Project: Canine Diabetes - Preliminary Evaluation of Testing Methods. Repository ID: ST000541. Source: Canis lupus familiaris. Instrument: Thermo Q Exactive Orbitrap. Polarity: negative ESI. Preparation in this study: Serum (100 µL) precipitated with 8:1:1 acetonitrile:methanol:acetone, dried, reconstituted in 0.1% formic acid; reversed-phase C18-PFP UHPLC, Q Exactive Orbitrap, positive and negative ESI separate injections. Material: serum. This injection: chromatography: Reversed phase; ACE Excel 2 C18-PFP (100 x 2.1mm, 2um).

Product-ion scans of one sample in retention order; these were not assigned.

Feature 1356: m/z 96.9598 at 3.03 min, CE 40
78.9585(100)
96.9600(82)

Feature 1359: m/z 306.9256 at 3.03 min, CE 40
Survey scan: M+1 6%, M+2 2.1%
90.9711(32)
144.9456(100)
216.9306(13)

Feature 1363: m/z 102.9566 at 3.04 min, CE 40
57.0339(6)
59.0133(100)
75.0082(5)

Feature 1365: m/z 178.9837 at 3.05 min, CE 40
59.0131(33)
60.9925(28)
71.0133(19)
88.9878(100)
89.0243(6)
90.9977(11)
92.0827(6)
96.9888(5)
134.9682(22)
134.9882(10)

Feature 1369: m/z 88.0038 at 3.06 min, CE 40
50.5089(4)
60.9925(100)

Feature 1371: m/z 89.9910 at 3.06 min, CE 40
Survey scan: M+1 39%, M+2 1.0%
60.9924(100)
61.9958(5)
89.9912(6)

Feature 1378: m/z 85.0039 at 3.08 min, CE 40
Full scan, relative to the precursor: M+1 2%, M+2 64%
57.9927(5)
66.0817(1)
85.0039(100)

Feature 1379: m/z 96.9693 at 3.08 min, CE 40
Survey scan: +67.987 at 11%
78.9585(100)
96.9692(16)

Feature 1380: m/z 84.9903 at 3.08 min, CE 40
57.9928(100)
73.0150(13)

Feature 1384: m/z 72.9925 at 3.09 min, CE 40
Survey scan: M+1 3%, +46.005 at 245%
53.8180(2)
72.9925(100)

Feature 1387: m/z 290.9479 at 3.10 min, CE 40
74.9933(30)
88.9877(7)
107.0475(9)
128.9680(100)
167.0569(7)
200.9529(9)

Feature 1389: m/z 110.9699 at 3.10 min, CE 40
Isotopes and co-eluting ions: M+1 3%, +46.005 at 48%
60.7382(47)
67.2122(44)
92.0839(100)
110.9705(98)

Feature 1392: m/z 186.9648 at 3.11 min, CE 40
60.9925(25)
88.9875(100)
92.0828(4)
96.9599(4)
132.9182(5)

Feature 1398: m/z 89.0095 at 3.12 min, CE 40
60.9924(100)

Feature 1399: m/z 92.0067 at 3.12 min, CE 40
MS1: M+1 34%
57.8979(8)
60.9925(41)
62.9966(100)
65.0140(88)
72.9926(39)

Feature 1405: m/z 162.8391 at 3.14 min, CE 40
59.0131(11)
72.9928(11)
100.9882(5)
107.9342(5)
111.0248(6)
118.9924(41)
162.8390(100)

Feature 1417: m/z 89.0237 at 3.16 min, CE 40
60.9924(100)

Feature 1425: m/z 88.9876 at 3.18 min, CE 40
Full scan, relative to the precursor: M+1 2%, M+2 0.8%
60.9924(100)
88.9876(61)

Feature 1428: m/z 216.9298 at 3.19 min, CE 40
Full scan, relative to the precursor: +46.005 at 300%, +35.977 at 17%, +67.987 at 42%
88.9876(23)
90.9711(58)
92.0836(12)
127.9098(5)
144.9456(100)

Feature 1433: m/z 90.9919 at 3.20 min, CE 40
60.9924(100)
61.9961(45)
62.9967(93)
72.9927(43)
90.9921(80)

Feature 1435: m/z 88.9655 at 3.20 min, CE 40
60.9925(100)

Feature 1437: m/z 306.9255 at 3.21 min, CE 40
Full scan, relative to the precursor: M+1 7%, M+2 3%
90.9711(28)
144.9456(100)
216.9305(14)

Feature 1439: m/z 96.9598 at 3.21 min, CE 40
78.9585(100)
96.9600(67)

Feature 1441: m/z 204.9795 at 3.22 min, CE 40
57.0471(5)
60.9924(14)
61.0098(31)
83.9453(5)
87.8986(6)
88.9878(100)
104.1070(6)
114.9842(8)
116.9777(8)
125.8740(9)
132.9952(30)
160.9673(9)

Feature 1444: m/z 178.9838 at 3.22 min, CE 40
59.0131(22)
60.9925(22)
71.0133(17)
88.9877(100)
89.0242(5)
90.9781(4)
90.9979(11)
96.9888(6)
134.9680(16)
134.9883(11)
150.9546(6)

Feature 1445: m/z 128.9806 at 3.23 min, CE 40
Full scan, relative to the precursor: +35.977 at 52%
60.9924(44)
84.9426(8)
84.9905(10)
88.9877(100)
92.0867(9)
110.9699(65)

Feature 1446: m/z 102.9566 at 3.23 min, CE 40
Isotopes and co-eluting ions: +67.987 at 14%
57.0340(7)
59.0133(100)
74.9614(4)
75.0083(5)
92.0844(13)

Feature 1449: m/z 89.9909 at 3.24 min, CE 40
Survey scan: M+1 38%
60.9924(100)
61.9958(4)
89.9911(5)

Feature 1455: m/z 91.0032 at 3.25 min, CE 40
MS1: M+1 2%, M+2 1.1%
60.9924(100)
61.9958(55)
62.9968(95)
72.9926(25)

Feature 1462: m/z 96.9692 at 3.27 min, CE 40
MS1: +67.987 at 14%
78.9585(100)
96.9692(17)

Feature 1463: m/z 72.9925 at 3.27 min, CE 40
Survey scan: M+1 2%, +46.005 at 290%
54.3205(2)
55.8320(2)
72.9925(100)

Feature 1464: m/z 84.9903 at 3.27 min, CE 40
56.0173(10)
57.9927(100)

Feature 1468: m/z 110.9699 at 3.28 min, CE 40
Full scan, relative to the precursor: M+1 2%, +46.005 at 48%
51.5606(87)
51.6923(100)
55.9028(92)
90.1513(88)
105.0355(91)

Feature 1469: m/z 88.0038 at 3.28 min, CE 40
55.2364(4)
60.9924(100)
69.6698(5)
78.4423(6)

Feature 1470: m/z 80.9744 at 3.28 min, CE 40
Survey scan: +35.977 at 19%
54.1360(88)
54.4854(87)
58.3586(74)
76.1994(100)

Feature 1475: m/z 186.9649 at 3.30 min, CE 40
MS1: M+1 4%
60.9925(28)
78.9586(4)
88.9876(100)
96.9591(5)

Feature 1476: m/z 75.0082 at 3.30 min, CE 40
50.6562(2)
61.2286(2)
66.2855(2)
72.9925(7)
73.2583(2)
75.0083(100)

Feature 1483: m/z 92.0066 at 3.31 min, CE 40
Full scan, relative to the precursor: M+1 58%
60.9925(45)
62.9967(100)
65.0138(98)
72.9928(58)

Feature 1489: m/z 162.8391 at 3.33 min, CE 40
59.0130(45)
72.9925(24)
73.0290(13)
96.9205(11)
100.9881(17)
118.0476(11)
118.9928(100)
162.8391(98)

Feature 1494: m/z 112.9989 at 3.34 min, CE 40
68.9952(100)

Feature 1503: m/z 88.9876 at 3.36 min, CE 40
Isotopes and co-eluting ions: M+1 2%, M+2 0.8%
60.9924(100)
88.9876(59)

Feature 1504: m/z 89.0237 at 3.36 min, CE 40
60.9924(100)

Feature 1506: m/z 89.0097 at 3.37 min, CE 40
60.9924(100)

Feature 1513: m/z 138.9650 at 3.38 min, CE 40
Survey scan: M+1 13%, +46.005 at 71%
52.0103(100)

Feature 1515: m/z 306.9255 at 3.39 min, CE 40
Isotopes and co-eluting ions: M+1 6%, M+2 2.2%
90.9710(29)
144.9456(100)
216.9305(12)

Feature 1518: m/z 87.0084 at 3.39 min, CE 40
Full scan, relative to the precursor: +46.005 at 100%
87.0083(100)

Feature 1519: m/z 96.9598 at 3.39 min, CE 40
78.9585(100)
96.9599(61)

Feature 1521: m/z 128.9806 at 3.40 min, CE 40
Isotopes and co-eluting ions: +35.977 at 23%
60.9926(20)
84.9428(10)
88.9877(100)
110.9702(58)

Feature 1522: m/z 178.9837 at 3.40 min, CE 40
59.0131(18)
60.9924(22)
71.0134(10)
88.9875(100)
89.0242(5)
90.9978(7)
119.0508(7)
134.9685(11)
134.9883(6)
163.0402(6)

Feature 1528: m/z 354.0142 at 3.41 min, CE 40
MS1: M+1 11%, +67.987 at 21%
86.9003(9)
107.0497(23)
159.1347(11)
172.9412(16)
190.0188(100)
209.0123(52)
218.0137(24)
236.0243(45)
262.0956(11)
264.0192(77)
315.2379(10)

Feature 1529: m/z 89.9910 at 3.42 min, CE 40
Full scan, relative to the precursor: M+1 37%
60.9924(100)
61.9958(5)
89.9911(5)

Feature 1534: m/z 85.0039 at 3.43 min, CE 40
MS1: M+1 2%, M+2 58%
57.9927(5)
85.0039(100)

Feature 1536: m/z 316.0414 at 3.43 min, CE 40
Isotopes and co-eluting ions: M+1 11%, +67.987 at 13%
56.9060(9)
79.9660(9)
89.9480(9)
92.0841(52)
107.0501(18)
130.1051(11)
163.0400(46)
177.0699(9)
180.0665(100)
187.0117(11)
202.0488(45)
216.2582(9)
218.7807(10)
230.7607(9)
282.1360(11)
301.7928(10)

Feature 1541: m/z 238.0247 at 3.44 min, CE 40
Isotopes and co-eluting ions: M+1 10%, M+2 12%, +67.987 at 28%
92.0853(16)
108.9791(27)
119.0504(30)
128.0832(15)
158.9249(18)
167.9286(14)
180.0670(100)

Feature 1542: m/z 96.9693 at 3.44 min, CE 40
78.9585(100)
96.9692(16)

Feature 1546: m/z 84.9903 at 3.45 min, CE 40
57.9927(100)

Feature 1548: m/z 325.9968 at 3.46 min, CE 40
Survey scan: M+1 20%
52.3671(87)
52.4410(80)
76.4450(100)
89.2097(80)
89.7593(94)
131.2564(95)
222.4576(96)
231.7046(98)
312.9837(91)

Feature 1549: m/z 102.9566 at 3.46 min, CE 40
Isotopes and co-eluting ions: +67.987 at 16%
57.0338(4)
59.0132(100)
75.0083(6)

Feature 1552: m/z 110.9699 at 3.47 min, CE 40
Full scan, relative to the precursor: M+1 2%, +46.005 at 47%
61.9876(74)
65.9977(63)
110.9699(100)

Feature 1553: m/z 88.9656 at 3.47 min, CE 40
60.9924(100)

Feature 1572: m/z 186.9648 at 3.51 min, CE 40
60.9924(29)
88.9877(100)
92.0848(5)
129.9802(4)
132.9173(5)

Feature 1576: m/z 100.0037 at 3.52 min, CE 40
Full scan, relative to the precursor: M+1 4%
72.9925(100)
100.0037(13)

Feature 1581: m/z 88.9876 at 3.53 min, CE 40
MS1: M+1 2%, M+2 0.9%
60.9924(100)
88.9876(63)
